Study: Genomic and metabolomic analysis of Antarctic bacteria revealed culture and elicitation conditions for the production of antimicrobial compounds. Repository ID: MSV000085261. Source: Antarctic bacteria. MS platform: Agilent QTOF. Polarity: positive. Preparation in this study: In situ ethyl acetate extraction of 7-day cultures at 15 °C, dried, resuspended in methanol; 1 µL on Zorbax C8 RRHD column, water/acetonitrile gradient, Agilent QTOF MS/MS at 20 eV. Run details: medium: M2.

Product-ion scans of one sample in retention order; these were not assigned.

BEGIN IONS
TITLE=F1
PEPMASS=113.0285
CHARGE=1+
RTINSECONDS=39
50.0141 62
51.0207 66
55.9334 40
56.9387 79
57.9374 100
59.9298 43
65.0254 54
67.9335 25
68.9775 32
71.9261 45
80.0490 38
END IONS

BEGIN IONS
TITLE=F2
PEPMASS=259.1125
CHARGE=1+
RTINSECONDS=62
51.0208 57
54.9860 58
56.9429 24
65.0350 34
68.0509 5
77.0370 82
80.0458 22
92.0505 100
94.0274 18
94.0648 39
95.0367 16
102.0456 28
104.0455 35
115.0511 49
116.0440 29
118.0670 12
121.0652 20
125.8715 15
132.0462 14
132.0691 34
134.0579 12
135.0862 20
140.0483 23
144.0623 32
144.0793 13
155.0546 27
167.0543 9
172.0106 9
174.1122 9
175.0454 29
181.1209 3
END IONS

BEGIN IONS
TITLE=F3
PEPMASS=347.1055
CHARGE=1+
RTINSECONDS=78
53.0318 50
55.0107 12
57.0603 100
67.0312 43
77.0287 42
81.0365 17
103.0417 57
117.0476 58
130.0512 100
134.0598 56
172.0560 40
END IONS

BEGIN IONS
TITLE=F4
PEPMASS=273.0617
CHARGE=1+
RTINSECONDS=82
54.0337 96
67.0383 23
77.0366 100
79.0528 13
80.0491 42
86.0026 49
87.0220 34
92.0454 82
93.0318 31
96.0032 24
101.0342 30
104.0533 46
115.0548 22
123.0071 55
127.0532 34
128.0611 27
141.8424 55
144.0708 34
152.0463 30
154.0620 63
179.0611 25
258.1084 7
END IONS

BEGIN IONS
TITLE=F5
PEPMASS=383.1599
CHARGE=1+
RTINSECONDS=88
58.9605 26
67.9793 20
68.9773 7
77.0368 32
91.0536 100
92.0471 71
108.0724 25
117.0025 46
119.0535 20
123.0761 58
124.0125 29
130.0644 5
136.0130 27
139.0234 12
141.0627 55
170.0256 27
172.9779 20
184.0805 25
238.1040 29
243.0903 8
298.8528 27
END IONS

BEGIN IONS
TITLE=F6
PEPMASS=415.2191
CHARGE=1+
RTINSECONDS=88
55.0167 3
73.0270 6
74.0277 2
81.0322 2
101.0379 3
115.0524 12
117.0551 4
140.0479 4
142.0655 2
144.0626 2
154.0643 9
155.0716 4
167.0695 2
168.0653 26
169.0739 100
170.0792 6
181.0738 17
182.0825 18
183.0812 3
241.0971 5
END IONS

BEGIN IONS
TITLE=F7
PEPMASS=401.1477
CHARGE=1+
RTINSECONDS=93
54.9807 19
70.0478 4
77.0368 100
92.0504 7
95.0165 5
96.0844 12
98.0583 6
105.0663 66
109.0656 22
111.0533 30
115.0536 15
119.0878 7
121.0462 8
124.1015 10
129.0687 27
130.0605 8
161.1017 34
164.0959 28
167.9918 15
169.0711 11
174.1322 6
182.0527 8
182.0828 2
186.0372 11
206.0883 34
235.0628 21
243.0963 10
274.1258 11
306.1159 3
END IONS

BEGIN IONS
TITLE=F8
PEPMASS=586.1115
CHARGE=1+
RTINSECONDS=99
55.0527 47
84.0406 100
96.0778 22
97.0593 28
117.0548 30
118.0839 75
120.0754 39
121.0272 32
128.0535 33
132.0366 23
139.0800 57
140.0685 43
140.0889 59
148.0698 28
156.0425 27
163.0951 43
172.0926 39
182.0575 26
196.0862 30
200.0873 31
210.0674 40
218.0940 38
223.0803 43
241.9639 40
253.0521 54
253.9820 28
268.0019 32
268.1135 47
275.9953 31
279.0544 30
282.1180 29
300.1259 37
323.1229 48
368.1263 43
384.9472 44
501.7044 43
END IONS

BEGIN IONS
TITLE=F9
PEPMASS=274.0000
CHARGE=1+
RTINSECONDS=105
59.9874 16
63.0213 33
65.0239 19
67.0385 19
68.9778 44
71.9964 30
77.0380 40
79.0394 39
79.0509 21
80.0487 51
81.0441 24
85.0110 20
90.0256 16
91.0408 40
91.0491 48
94.9946 50
96.0025 18
102.9439 18
102.9642 36
111.0111 29
113.0235 21
122.0054 100
123.0147 48
124.9492 19
126.9651 41
127.0037 18
129.9758 22
136.0195 50
137.0206 37
151.0146 21
153.9768 80
154.9812 35
155.9902 36
181.9697 16
182.9784 67
183.9818 59
END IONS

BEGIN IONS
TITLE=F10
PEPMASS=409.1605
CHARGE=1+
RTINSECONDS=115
56.0398 100
70.0556 61
72.0332 27
80.0432 41
81.0388 53
81.0616 36
98.0841 40
106.9806 66
108.0534 24
128.0499 71
129.0542 50
134.0789 12
142.0488 51
149.0525 72
152.0087 20
160.1023 20
168.0603 21
169.0524 23
182.0635 18
198.9967 67
244.0514 48
304.9955 5
END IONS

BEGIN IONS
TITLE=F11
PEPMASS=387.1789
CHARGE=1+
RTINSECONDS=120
51.0165 2
65.0326 3
69.0255 3
77.0301 61
78.0320 4
79.0456 43
80.0492 3
91.0440 11
93.0588 3
103.0421 24
104.0460 3
105.0588 100
106.0629 9
107.0658 3
END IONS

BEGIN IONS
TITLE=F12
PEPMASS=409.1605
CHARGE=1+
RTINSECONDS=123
65.0290 100
70.9250 4
161.0615 60
181.0611 60
227.0457 48
END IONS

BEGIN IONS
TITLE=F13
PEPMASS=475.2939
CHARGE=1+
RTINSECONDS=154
51.0312 2
55.0622 2
57.0430 2
57.0803 100
58.0831 11
66.0528 4
77.0523 35
78.0554 14
78.9793 2
85.0781 6
91.0700 19
92.0730 8
95.0667 8
105.0859 16
117.0926 7
118.9695 6
121.1083 2
129.0284 3
132.1172 6
147.1396 8
152.0906 9
153.0936 8
154.0932 2
155.8838 3
172.8899 2
175.0417 19
179.1162 5
215.0531 6
215.0792 2
233.0698 3
251.0890 17
251.1188 3
252.0890 6
466.0742 3
END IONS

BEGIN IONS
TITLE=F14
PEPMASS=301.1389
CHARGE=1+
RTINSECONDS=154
58.0741 27
65.0487 46
70.0757 4
71.0868 3
91.0686 100
106.0830 6
115.0711 8
140.0754 2
174.1642 3
246.1398 2
END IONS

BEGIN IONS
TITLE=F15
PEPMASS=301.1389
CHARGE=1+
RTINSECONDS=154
58.0746 36
61.0176 8
63.0320 3
65.0490 33
91.0697 100
119.0299 3
END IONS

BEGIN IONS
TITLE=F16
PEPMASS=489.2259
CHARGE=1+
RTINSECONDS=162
77.0302 11
79.0464 13
91.0443 7
103.0425 7
105.0592 100
105.0988 2
106.0628 7
119.0358 6
END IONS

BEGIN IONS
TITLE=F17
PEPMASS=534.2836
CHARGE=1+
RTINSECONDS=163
53.0351 4
55.0500 8
57.0282 5
67.0463 4
69.0284 5
69.0630 3
71.0428 4
77.0275 4
79.0490 19
80.0473 2
81.0259 4
83.0404 11
85.0214 6
91.0442 9
93.0623 11
95.0420 5
99.0335 3
103.0441 12
105.0593 100
106.0633 13
119.0684 4
120.0796 3
121.0517 4
177.8611 4
234.1444 3
349.0904 2
END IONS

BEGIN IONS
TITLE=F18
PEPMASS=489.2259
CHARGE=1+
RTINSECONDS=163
55.0538 3
69.0330 3
77.0386 12
79.0539 19
91.0526 7
93.0688 2
103.0519 9
105.0692 100
106.0724 11
119.0490 3
142.0770 3
END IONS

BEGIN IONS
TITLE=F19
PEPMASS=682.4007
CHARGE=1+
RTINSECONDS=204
57.0691 21
67.0505 3
170.1538 100
171.1552 17
END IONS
